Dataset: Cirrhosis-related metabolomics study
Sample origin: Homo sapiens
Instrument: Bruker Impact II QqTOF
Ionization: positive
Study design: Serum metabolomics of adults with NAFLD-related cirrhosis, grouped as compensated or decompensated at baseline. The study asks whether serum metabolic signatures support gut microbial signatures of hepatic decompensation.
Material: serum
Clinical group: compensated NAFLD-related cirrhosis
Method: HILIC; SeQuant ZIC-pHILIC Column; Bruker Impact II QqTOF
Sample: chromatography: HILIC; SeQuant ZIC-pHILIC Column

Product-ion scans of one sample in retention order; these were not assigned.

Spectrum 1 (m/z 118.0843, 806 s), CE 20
118.087	100

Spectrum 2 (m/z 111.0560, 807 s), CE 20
82.053	92
111.056	100

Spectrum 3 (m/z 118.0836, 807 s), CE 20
72.081	30
118.087	100

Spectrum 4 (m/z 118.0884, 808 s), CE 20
118.087	100

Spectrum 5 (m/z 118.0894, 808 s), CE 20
118.087	100

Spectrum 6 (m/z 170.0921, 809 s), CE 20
124.088	100
170.092	45

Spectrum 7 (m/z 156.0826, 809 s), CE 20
68.050	3
81.044	5
82.052	8
83.060	23
93.045	10
95.060	7
98.975	3
110.072	100
111.073	3

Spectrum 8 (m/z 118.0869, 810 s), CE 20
118.087	100

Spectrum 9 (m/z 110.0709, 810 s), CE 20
82.053	100

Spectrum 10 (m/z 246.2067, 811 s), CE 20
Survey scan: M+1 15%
246.206	100

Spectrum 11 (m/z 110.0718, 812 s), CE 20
82.052	100

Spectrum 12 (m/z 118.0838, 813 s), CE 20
118.086	100

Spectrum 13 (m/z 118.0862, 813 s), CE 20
118.086	100

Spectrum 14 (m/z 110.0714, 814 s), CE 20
83.060	100

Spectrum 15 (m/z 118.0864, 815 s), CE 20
118.087	100

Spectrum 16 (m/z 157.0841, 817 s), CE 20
82.052	9
83.060	19
93.045	11
95.061	6
98.976	4
110.072	100
111.075	5

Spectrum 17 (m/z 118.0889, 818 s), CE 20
118.087	100

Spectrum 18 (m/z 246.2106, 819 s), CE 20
88.076	100
106.086	97

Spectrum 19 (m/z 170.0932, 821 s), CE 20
124.088	100

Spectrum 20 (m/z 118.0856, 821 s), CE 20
118.087	100

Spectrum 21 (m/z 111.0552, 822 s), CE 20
82.052	100

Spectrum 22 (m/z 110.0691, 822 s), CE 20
82.053	86
83.060	100

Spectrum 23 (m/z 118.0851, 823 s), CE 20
118.087	100

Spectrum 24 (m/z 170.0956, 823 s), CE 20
96.068	71
124.087	100

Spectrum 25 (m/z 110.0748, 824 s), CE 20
82.053	100

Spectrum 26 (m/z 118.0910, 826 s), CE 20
118.087	100

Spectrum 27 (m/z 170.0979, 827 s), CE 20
109.076	95
124.088	100

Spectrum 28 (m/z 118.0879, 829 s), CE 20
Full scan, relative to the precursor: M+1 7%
118.087	100

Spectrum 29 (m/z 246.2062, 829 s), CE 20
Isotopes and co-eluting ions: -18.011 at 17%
88.076	27
246.206	100

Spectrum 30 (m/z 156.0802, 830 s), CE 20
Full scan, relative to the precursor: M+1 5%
81.044	4
82.053	7
83.061	18
93.045	11
95.061	7
110.071	100
111.074	7
156.078	8

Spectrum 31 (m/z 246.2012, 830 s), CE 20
88.076	100

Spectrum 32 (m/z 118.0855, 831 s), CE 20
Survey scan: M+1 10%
118.087	100

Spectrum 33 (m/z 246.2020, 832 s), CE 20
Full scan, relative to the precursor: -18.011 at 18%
88.075	100

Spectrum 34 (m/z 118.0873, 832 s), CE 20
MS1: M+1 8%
118.087	100

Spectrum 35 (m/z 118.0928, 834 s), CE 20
118.086	100

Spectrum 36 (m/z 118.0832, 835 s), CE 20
118.087	100

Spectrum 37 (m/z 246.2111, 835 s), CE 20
88.075	100

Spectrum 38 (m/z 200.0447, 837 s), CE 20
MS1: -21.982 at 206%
98.975	100

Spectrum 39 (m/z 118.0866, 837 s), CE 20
118.087	100

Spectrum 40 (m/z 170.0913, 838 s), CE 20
124.088	100

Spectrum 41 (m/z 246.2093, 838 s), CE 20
88.076	23
246.207	100

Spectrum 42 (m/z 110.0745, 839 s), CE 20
83.061	100

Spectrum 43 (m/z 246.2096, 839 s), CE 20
246.207	100

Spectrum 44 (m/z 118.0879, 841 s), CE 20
118.087	100

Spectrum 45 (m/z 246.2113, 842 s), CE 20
88.076	81
228.198	100

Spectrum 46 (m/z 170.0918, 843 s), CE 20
124.087	100

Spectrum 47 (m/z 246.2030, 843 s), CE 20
81.070	77
88.075	100
228.197	76

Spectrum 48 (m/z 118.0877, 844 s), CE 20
118.087	100

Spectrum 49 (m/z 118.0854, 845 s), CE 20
118.087	100

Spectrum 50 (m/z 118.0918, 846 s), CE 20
118.088	100

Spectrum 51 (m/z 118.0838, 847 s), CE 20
118.087	100

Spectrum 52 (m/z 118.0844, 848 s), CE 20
118.087	100

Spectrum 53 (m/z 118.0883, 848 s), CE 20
118.087	100

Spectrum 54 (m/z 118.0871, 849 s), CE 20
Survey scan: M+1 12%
72.081	19
118.086	100

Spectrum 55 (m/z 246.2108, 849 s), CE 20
106.087	100

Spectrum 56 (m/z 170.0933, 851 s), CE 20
124.088	100

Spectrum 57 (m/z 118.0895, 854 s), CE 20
118.087	100

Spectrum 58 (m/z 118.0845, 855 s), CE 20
118.087	100

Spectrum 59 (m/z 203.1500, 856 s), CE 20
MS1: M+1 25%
70.065	100
71.060	54
88.086	21
116.071	66
203.152	29

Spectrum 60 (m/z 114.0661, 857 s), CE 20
70.065	100
